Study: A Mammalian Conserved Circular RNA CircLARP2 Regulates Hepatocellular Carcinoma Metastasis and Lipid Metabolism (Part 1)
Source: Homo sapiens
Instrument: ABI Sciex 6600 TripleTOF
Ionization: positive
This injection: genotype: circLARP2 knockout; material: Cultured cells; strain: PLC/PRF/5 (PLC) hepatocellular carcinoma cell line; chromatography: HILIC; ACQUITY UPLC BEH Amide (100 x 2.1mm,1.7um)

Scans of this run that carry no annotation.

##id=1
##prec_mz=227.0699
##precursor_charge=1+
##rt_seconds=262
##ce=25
Mass	RelativeIntensity
84.960	25
90.977	100
102.970	4
125.096	3
125.986	12
143.997	18
158.964	15
162.006	3
163.027	6
167.012	4
184.099	3
186.044	2
189.111	2
191.106	3

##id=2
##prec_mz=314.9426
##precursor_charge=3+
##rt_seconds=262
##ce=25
Mass	RelativeIntensity
90.977	14
139.112	15
164.921	8
184.889	12
203.127	64
224.921	7
232.891	8
246.860	12
246.946	11
250.901	74
259.190	38
264.870	13
268.911	100
273.917	14
280.235	18
291.927	13
298.245	19
310.961	8

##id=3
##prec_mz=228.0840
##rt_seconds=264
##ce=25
Mass	RelativeIntensity
81.070	7
83.086	9
84.960	8
90.977	19
91.980	6
95.086	20
97.102	9
109.101	18
142.991	6
145.955	7
147.117	6
151.149	6
163.965	27
168.963	100
175.148	46
186.981	8
193.158	27
211.169	11

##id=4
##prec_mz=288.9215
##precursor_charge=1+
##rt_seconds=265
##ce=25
Mass	RelativeIntensity
90.977	100
220.934	59

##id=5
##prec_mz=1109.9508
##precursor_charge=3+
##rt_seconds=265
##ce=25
Mass	RelativeIntensity
86.097	16
108.943	11
120.081	10
149.607	10
175.119	10
214.067	28
301.840	25
586.308	100
587.309	23
699.395	26
700.383	11
770.429	12
895.464	11
958.505	15
1057.570	10
1453.202	10
2252.897	18
2815.866	11

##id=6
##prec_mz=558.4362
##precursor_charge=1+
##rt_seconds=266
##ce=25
Mass	RelativeIntensity
256.263	35
558.435	100

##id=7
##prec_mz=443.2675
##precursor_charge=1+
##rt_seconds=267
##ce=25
Mass	RelativeIntensity
90.977	20
158.964	11
214.272	4
220.935	5
226.951	3
238.907	4
260.888	4
301.838	4
323.225	28
341.236	100
359.247	21
364.252	12
382.263	2
383.282	4
397.262	23
401.285	3
438.290	3
443.267	22

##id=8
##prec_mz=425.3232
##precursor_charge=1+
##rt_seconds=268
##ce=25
Mass	RelativeIntensity
80.948	1
85.101	1
90.977	10
95.086	1
168.963	1
220.934	15
288.922	10
298.877	1
298.921	2
342.240	1
357.994	3
407.291	1
425.323	100

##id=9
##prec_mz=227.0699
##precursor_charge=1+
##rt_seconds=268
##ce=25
Mass	RelativeIntensity
84.960	27
90.977	100
102.970	4
125.096	3
125.986	13
143.997	21
158.964	17
162.007	3
163.027	6
167.012	4
184.100	3
186.043	3
189.113	2
191.106	2

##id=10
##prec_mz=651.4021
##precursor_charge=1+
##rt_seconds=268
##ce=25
Mass	RelativeIntensity
90.977	22
104.871	14
160.043	88
184.072	23
217.063	100
220.042	35
335.105	81
468.972	15
474.355	71
537.143	34
618.940	17

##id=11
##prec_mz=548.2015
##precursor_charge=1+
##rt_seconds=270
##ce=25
Mass	RelativeIntensity
90.977	95
214.255	6
220.935	3
221.920	18
262.922	3
264.269	10
282.904	4
288.919	3
301.843	4
308.293	3
329.242	20
360.170	3
407.184	13
475.172	100
480.215	5
516.190	2
530.529	5
548.204	12

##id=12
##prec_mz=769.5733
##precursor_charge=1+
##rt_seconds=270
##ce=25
Mass	RelativeIntensity
90.977	1
184.074	2
213.873	1
213.895	1
301.835	1
329.243	4
429.278	1
463.319	2
503.314	1
616.719	1
627.462	1
701.496	1
769.573	100

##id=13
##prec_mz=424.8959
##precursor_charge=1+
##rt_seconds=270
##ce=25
Mass	RelativeIntensity
90.977	54
220.934	100
288.921	73

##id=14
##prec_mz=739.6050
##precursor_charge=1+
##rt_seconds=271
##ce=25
Mass	RelativeIntensity
184.074	5
215.065	5
215.088	9
301.829	7
381.297	100
399.296	12
432.254	4
439.378	4
440.383	8
474.553	5
522.459	8
665.554	5

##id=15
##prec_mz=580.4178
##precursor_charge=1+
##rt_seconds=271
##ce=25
Mass	RelativeIntensity
90.977	2
103.888	1
104.107	1
155.816	1
184.073	1
301.826	1
381.298	1
382.302	1
410.231	1
466.253	2
504.213	2
517.212	1
519.283	2
534.238	2
580.418	100

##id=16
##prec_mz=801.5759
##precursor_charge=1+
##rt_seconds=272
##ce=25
Mass	RelativeIntensity
184.073	7
217.940	4
301.818	7
323.224	27
341.235	93
341.280	7
359.246	16
364.253	7
397.262	39
415.270	20
438.288	5
443.267	100
484.297	5
497.677	4
663.522	12
681.537	20
712.048	4

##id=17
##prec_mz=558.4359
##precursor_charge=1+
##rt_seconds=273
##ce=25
Mass	RelativeIntensity
256.263	38
499.315	2
558.436	100

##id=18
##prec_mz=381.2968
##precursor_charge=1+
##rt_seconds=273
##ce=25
Mass	RelativeIntensity
80.948	1
90.977	1
95.086	1
117.996	1
164.920	1
301.834	1
381.297	100

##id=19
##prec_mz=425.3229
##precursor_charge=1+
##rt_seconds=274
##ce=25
Mass	RelativeIntensity
90.977	1
220.934	2
288.921	1
425.323	100

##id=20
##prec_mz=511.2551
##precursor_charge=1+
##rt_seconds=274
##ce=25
Mass	RelativeIntensity
80.948	2
90.977	7
97.026	4
158.965	2
180.978	3
184.975	2
198.989	27
220.934	3
226.951	3
301.823	4
306.893	3
319.370	2
381.297	15
391.212	37
409.225	8
419.243	7
432.237	4
465.249	100

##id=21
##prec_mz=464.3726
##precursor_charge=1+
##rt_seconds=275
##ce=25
Mass	RelativeIntensity
86.097	56
90.977	100
120.928	26
124.999	72
171.138	41
183.922	34
184.073	66
198.988	88
200.122	25
220.933	40
243.295	26
301.825	50
350.892	35
363.789	57
381.799	61
391.214	44
422.296	32

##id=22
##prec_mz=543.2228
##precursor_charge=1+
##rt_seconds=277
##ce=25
Mass	RelativeIntensity
301.140	10
413.265	100

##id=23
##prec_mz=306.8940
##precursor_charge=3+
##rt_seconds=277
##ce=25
Mass	RelativeIntensity
90.977	100
158.964	10
213.894	4
216.899	9
238.907	21
260.887	8
289.177	6
301.831	3

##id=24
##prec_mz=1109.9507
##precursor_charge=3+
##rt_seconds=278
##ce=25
Mass	RelativeIntensity
86.097	14
159.091	23
214.011	10
301.817	9
301.851	8
586.308	100
587.310	20
699.392	26
700.393	9
707.890	9
770.428	15
780.930	8
866.486	8
871.479	13
958.511	15
959.517	11
1057.566	11
2319.576	8

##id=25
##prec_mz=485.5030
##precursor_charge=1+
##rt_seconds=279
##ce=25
Mass	RelativeIntensity
228.232	5
256.263	100
284.294	5
485.503	26

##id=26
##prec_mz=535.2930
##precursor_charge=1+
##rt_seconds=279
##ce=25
Mass	RelativeIntensity
90.977	9
222.991	12
241.001	15
262.923	16
268.958	11
286.969	8
299.061	7
301.819	10
317.107	9
335.116	82
353.126	100
358.132	11
363.111	9
376.144	8
413.265	56
415.272	10
475.235	29
493.246	9

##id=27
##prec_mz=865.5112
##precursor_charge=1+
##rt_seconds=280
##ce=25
Mass	RelativeIntensity
222.991	10
241.001	14
268.996	4
317.105	8
335.116	87
353.126	100
358.132	11
363.110	15
371.135	4
376.143	8
377.161	4
381.120	11
395.173	4
404.137	4
475.236	65
493.247	18
516.263	14
535.292	6

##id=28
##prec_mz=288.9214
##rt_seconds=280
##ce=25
Mass	RelativeIntensity
90.977	100
220.934	58

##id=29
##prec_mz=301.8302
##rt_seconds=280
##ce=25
Mass	RelativeIntensity
95.086	35
127.075	28
141.127	31
171.005	64
172.009	73
189.015	99
190.019	100
208.055	25
218.945	35
240.231	36
256.263	35
267.195	67
284.295	44

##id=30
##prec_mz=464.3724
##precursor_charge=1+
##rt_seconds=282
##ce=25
Mass	RelativeIntensity
90.977	100
164.918	25
184.072	30
200.200	55
220.933	37
301.835	60
333.661	30
363.790	45
381.798	49
414.808	29
425.948	28

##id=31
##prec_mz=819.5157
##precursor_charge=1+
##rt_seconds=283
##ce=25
Mass	RelativeIntensity
80.075	8
101.863	9
167.091	7
184.073	23
301.833	16
413.265	22
414.269	11
429.239	100
593.473	8

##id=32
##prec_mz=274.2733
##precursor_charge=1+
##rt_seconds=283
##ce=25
Mass	RelativeIntensity
88.076	1
90.977	1
106.086	1
168.963	1
228.037	1
256.262	1
274.273	100

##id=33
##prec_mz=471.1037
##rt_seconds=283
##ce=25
Mass	RelativeIntensity
80.948	7
90.977	7
116.053	14
128.143	3
164.922	2
172.115	25
214.093	5
220.934	9
262.921	3
286.035	9
288.922	5
294.880	4
301.815	2
301.847	2
362.868	3
392.135	1
413.266	5
471.105	100

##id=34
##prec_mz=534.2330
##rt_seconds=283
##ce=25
Mass	RelativeIntensity
90.977	19
105.034	25
214.176	13
224.969	17
242.979	27
249.041	13
262.923	15
263.058	13
268.959	98
286.969	76
301.826	13
309.987	20
329.016	10
375.181	10
381.083	30
413.267	10
414.269	100
493.212	10

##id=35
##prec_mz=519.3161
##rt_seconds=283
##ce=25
Mass	RelativeIntensity
80.948	17
90.977	33
167.056	13
220.934	12
235.008	83
253.018	100
276.036	12
295.064	10
299.061	52
301.843	10
324.891	11
344.978	14
347.133	25
365.144	23
382.849	23
413.266	36
477.266	11
501.486	12

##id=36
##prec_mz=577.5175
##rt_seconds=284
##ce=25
Mass	RelativeIntensity
81.070	16
83.086	13
85.101	7
90.977	6
95.086	25
97.101	11
109.101	12
111.117	4
121.101	4
123.117	5
135.117	6
239.095	5
239.238	5
247.244	3
265.252	9
299.055	3
301.817	4
577.515	100

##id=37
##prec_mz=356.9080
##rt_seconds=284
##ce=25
Mass	RelativeIntensity
80.948	3
90.977	55
158.964	4
220.934	100
226.952	2
287.005	2
288.921	49

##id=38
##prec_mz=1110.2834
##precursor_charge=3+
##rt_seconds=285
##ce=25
Mass	RelativeIntensity
86.097	15
120.082	7
159.091	19
175.119	6
586.309	100
587.313	21
699.391	24
700.398	7
707.394	11
707.894	7
770.425	14
866.484	6
871.476	8
912.505	7
958.513	18
959.512	8
1057.564	8
1298.718	8

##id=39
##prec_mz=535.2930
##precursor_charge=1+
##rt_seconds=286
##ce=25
Mass	RelativeIntensity
90.978	10
222.992	10
241.002	16
262.922	17
268.960	7
286.969	7
299.062	7
317.109	8
330.846	9
335.116	78
353.126	100
358.131	16
363.113	10
381.125	7
413.265	53
415.275	10
475.236	24
493.251	8

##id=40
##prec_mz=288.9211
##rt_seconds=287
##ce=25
Mass	RelativeIntensity
90.977	100
220.934	61

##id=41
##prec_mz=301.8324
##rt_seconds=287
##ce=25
Mass	RelativeIntensity
80.948	45
127.075	58
172.008	60
189.015	100
190.019	79
203.179	44
236.959	48
239.201	47
267.193	78
284.294	100
301.832	42

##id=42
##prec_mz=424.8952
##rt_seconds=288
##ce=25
Mass	RelativeIntensity
80.948	4
81.070	4
90.977	57
95.086	4
97.102	2
109.101	3
113.059	3
158.963	3
170.037	2
215.226	5
220.934	100
239.148	3
254.218	2
288.921	75
301.819	3
353.772	2
356.848	4
374.858	2

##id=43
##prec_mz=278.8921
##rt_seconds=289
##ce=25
Mass	RelativeIntensity
80.948	13
81.070	2
95.086	2
121.101	2
149.023	100
167.034	10
243.210	2
261.221	3

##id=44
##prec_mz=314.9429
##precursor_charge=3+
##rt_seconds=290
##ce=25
Mass	RelativeIntensity
90.977	21
121.101	8
139.111	16
184.888	13
203.127	66
232.890	15
246.859	17
246.945	10
250.901	64
259.190	42
264.870	17
268.911	100
273.917	11
280.234	24
286.920	8
291.925	9
298.246	24
301.828	9

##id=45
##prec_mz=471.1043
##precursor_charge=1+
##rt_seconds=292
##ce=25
Mass	RelativeIntensity
80.948	3
90.977	11
108.991	1
116.053	12
128.143	3
172.115	28
220.934	12
262.924	2
282.904	2
284.020	2
286.034	7
288.920	6
294.881	7
334.914	2
362.867	4
374.872	1
471.104	100

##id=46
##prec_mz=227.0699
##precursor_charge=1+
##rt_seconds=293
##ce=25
Mass	RelativeIntensity
84.960	25
90.977	100
102.970	4
125.096	3
125.986	14
143.997	19
158.964	18
162.007	3
163.027	6
167.013	4
184.099	2
186.043	3
191.106	3

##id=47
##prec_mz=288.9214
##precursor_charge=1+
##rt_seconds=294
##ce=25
Mass	RelativeIntensity
90.977	100
220.934	60

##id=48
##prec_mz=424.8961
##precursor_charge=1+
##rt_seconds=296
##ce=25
Mass	RelativeIntensity
80.948	3
89.060	3
90.921	2
90.977	58
95.086	5
109.102	2
113.060	3
158.964	3
213.770	7
220.934	100
233.830	2
239.150	3
288.921	73
301.822	6
301.858	3
356.850	3
374.863	3
380.004	2

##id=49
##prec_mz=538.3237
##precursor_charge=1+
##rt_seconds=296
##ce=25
Mass	RelativeIntensity
80.948	1
90.977	2
104.107	22
124.937	2
167.979	32
172.115	2
184.073	2
196.112	2
220.935	2
262.923	1
288.922	2
299.063	2
301.059	2
301.833	1
362.868	1
477.272	7
495.282	7
538.325	100

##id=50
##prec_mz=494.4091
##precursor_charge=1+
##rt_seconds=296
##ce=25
Mass	RelativeIntensity
155.010	4
322.346	100
340.357	53
357.996	2
420.323	10
449.352	11
476.349	33

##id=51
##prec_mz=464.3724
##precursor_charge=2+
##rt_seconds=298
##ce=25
Mass	RelativeIntensity
80.948	31
90.977	100
115.462	27
131.453	31
140.105	26
143.553	26
215.815	26
220.935	28
259.077	27
282.905	66
363.789	52
378.835	39
381.801	92
897.561	30
899.551	36

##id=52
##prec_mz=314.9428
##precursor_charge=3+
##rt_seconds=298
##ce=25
Mass	RelativeIntensity
90.977	21
121.102	8
139.112	14
184.889	15
185.117	12
203.127	81
232.891	15
246.860	18
246.946	12
250.901	77
259.190	47
264.870	18
268.911	100
273.917	20
280.234	21
286.923	10
291.928	15
298.246	19

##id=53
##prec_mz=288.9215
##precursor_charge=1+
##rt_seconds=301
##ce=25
Mass	RelativeIntensity
90.977	100
220.934	57

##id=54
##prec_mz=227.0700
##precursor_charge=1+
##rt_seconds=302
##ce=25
Mass	RelativeIntensity
84.960	27
90.977	100
102.970	5
125.096	3
125.986	14
143.997	20
158.964	17
162.007	3
163.027	6
167.013	5
184.099	3
186.043	3
189.112	2
191.106	3

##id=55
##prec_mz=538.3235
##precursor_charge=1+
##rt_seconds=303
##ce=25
Mass	RelativeIntensity
80.948	1
90.977	1
104.107	7
124.938	2
167.979	32
172.116	3
196.111	3
213.780	2
220.934	2
262.923	1
286.036	2
288.922	2
299.061	2
301.059	3
301.819	1
477.270	3
495.282	8
538.324	100

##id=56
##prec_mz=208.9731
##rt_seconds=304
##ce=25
Mass	RelativeIntensity
81.070	2
84.960	5
95.086	2
125.986	4
143.996	5
149.023	100
149.096	2
149.132	2
167.034	7
173.132	3
191.070	2
191.105	3
191.143	3

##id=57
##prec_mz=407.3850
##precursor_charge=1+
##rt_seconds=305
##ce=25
Mass	RelativeIntensity
90.977	1
149.023	1
351.323	1
407.385	100

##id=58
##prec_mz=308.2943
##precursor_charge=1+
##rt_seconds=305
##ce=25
Mass	RelativeIntensity
90.977	27
104.107	1
158.963	1
204.087	4
218.893	1
220.906	2
240.902	2
243.922	1
262.886	1
263.991	1
266.929	1
268.026	3
285.029	7
286.034	2
290.213	1
291.195	2
301.830	2
308.294	100

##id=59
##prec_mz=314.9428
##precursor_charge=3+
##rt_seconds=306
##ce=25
Mass	RelativeIntensity
90.977	16
139.112	13
164.921	8
184.889	15
185.118	9
203.127	69
224.922	11
232.891	14
246.859	17
246.946	7
250.900	74
259.190	30
264.870	14
268.911	100
273.917	12
280.235	18
291.927	15
298.246	16

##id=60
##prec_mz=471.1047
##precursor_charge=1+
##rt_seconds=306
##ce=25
Mass	RelativeIntensity
79.023	1
80.948	1
90.977	4
116.053	13
128.143	4
164.921	1
172.115	25
220.934	5
262.923	1
284.019	1
286.035	7
288.921	3
294.880	3
301.847	1
334.913	1
362.867	2
471.105	100

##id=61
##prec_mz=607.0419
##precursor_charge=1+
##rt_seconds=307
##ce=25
Mass	RelativeIntensity
90.977	7
91.055	29
196.112	28
211.959	43
217.928	4
220.934	4
229.970	5
276.044	4
288.922	9
335.992	23
354.007	4
377.015	4
383.137	4
439.203	26
495.265	100
539.326	5
551.328	50
607.042	28

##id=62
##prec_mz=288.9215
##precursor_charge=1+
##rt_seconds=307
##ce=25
Mass	RelativeIntensity
90.977	100
220.934	61

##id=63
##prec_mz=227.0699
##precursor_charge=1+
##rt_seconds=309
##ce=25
Mass	RelativeIntensity
84.960	27
90.977	100
102.971	4
125.096	3
125.986	14
143.997	23
158.964	15
162.007	3
163.027	7
167.012	5
184.100	3
186.043	3
189.112	2
191.106	3

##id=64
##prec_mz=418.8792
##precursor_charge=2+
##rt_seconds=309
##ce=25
Mass	RelativeIntensity
75.045	13
80.948	4
85.102	22
90.977	75
131.070	7
149.023	19
149.081	4
167.092	4
214.621	4
220.934	50
282.905	84
288.922	22
300.915	24
301.834	5
323.931	9
342.962	6
350.892	100
350.977	10

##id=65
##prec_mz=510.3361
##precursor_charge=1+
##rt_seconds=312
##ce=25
Mass	RelativeIntensity
90.977	3
102.127	1
104.107	1
107.967	1
110.978	1
158.964	1
183.146	1
216.074	1
220.934	2
226.951	1
247.241	1
272.106	1
288.921	1
294.877	1
306.895	1
350.853	1
422.803	1
510.335	100

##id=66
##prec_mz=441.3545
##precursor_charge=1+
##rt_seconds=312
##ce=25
Mass	RelativeIntensity
441.354	100

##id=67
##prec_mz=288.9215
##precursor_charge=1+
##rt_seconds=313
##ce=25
Mass	RelativeIntensity
90.977	100
220.934	54

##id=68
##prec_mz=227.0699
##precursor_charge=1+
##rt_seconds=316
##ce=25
Mass	RelativeIntensity
84.960	29
90.977	100
102.970	4
125.096	3
125.986	13
143.997	22
158.964	18
162.006	3
163.027	6
167.013	5
184.100	2
186.043	3
189.112	3
191.106	3

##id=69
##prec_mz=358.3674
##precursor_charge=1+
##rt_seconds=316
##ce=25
Mass	RelativeIntensity
86.097	1
90.977	5
116.053	1
168.963	10
214.770	1
220.935	2
221.937	1
230.934	1
248.900	1
248.943	2
290.007	3
298.877	4
298.921	5
308.018	2
358.368	100

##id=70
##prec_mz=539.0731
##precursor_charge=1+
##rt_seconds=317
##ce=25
Mass	RelativeIntensity
90.977	2
91.055	17
116.053	14
172.115	68
196.112	67
211.958	5
220.934	3
276.044	2
286.035	27
288.922	2
298.988	2
309.050	4
335.993	2
390.043	9
463.128	3
539.073	100

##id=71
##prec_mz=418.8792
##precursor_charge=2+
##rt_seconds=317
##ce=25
Mass	RelativeIntensity
75.044	11
85.102	21
90.977	65
131.071	7
149.023	22
149.080	5
153.054	4
167.092	4
213.892	7
220.934	41
282.904	82
288.921	21
300.916	24
301.831	6
323.931	9
342.963	5
350.892	100
350.978	7

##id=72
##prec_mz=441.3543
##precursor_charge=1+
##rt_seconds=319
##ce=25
Mass	RelativeIntensity
90.977	1
220.934	1
288.922	1
441.354	100

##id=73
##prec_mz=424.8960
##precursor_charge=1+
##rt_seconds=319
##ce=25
Mass	RelativeIntensity
80.948	3
85.065	2
89.060	2
90.977	54
95.086	6
96.922	4
113.060	2
158.963	4
220.934	100
239.148	2
261.960	2
288.921	77
301.837	4
328.866	2
356.849	4
357.147	2
374.858	3
378.837	2

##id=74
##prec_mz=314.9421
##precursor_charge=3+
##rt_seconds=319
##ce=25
Mass	RelativeIntensity
90.977	18
121.101	11
139.111	15
184.889	15
185.117	12
203.128	70
232.891	9
246.859	18
246.946	11
250.900	67
259.190	42
264.870	17
268.911	100
273.916	16
280.235	20
291.927	14
298.246	23
301.832	15
